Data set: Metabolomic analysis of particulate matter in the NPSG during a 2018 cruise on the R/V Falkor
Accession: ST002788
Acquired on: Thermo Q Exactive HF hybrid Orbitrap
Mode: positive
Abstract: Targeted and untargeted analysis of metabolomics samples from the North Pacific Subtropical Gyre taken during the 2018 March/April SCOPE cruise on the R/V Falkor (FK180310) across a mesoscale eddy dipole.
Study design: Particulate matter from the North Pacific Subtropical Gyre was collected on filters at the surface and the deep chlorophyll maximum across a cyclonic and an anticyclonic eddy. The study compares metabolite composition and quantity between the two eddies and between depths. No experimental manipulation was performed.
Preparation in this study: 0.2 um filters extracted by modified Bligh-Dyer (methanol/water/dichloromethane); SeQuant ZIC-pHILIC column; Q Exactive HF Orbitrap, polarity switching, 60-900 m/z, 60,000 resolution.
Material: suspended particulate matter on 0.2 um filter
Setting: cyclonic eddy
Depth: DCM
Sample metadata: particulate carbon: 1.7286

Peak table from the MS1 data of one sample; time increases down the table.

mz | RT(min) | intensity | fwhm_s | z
223.097 | 15.21 | 4.2e4 | 10 | -
167.067 | 15.22 | 1.8e5 | 316 | -
143.055 | 15.22 | 6.3e4 | 325 | -
179.143 | 15.22 | 5.5e4 | 15 | -
279.159 | 15.22 | 4.6e4 | 25 | -
313.165 | 15.22 | 4.2e4 | 23 | -
141.014 | 15.22 | 4.2e4 | 14 | -
144.052 | 15.22 | 4.2e4 | 25 | -
115.557 | 15.22 | 4.2e4 | 7 | -
390.212 | 15.24 | 4.3e4 | 21 | -
241.004 | 15.25 | 4.9e4 | 42 | -
437.997 | 15.27 | 6.3e4 | 161 | -
183.078 | 15.27 | 5.6e4 | 48 | -
179.054 | 15.28 | 1.0e5 | 265 | -
212.986 | 15.28 | 8.0e4 | 279 | -
95.050 | 15.30 | 8.3e4 | 12 | -
304.212 | 15.30 | 4.2e4 | 6 | -
143.030 | 15.31 | 5.3e4 | 25 | -
228.160 | 15.33 | 4.4e4 | 33 | -
184.105 | 15.34 | 4.6e4 | 40 | -
297.170 | 15.36 | 4.9e4 | 130 | -
394.244 | 15.36 | 4.6e4 | 16 | -
287.149 | 15.37 | 4.2e4 | 5 | -
140.997 | 15.42 | 5.3e4 | 25 | -
261.133 | 15.42 | 4.5e4 | 30 | -
141.139 | 15.42 | 4.2e4 | 12 | -
179.143 | 15.43 | 5.0e4 | 54 | -
104.071 | 15.45 | 3.6e5 | 355 | -
94.546 | 15.45 | 2.8e5 | 19 | -
98.995 | 15.45 | 7.7e4 | 333 | -
95.050 | 15.45 | 7.1e4 | 5 | -
152.047 | 15.45 | 6.9e4 | 367 | -
167.071 | 15.45 | 4.5e4 | 43 | -
272.186 | 15.45 | 4.3e4 | 18 | -
280.175 | 15.45 | 4.2e4 | 5 | -
394.244 | 15.45 | 4.2e4 | 21 | -
125.986 | 15.45 | 4.2e4 | 13 | -
131.118 | 15.46 | 1.2e5 | 354 | -
120.973 | 15.48 | 2.2e5 | 5 | -
62.982 | 15.48 | 1.9e5 | 7 | -
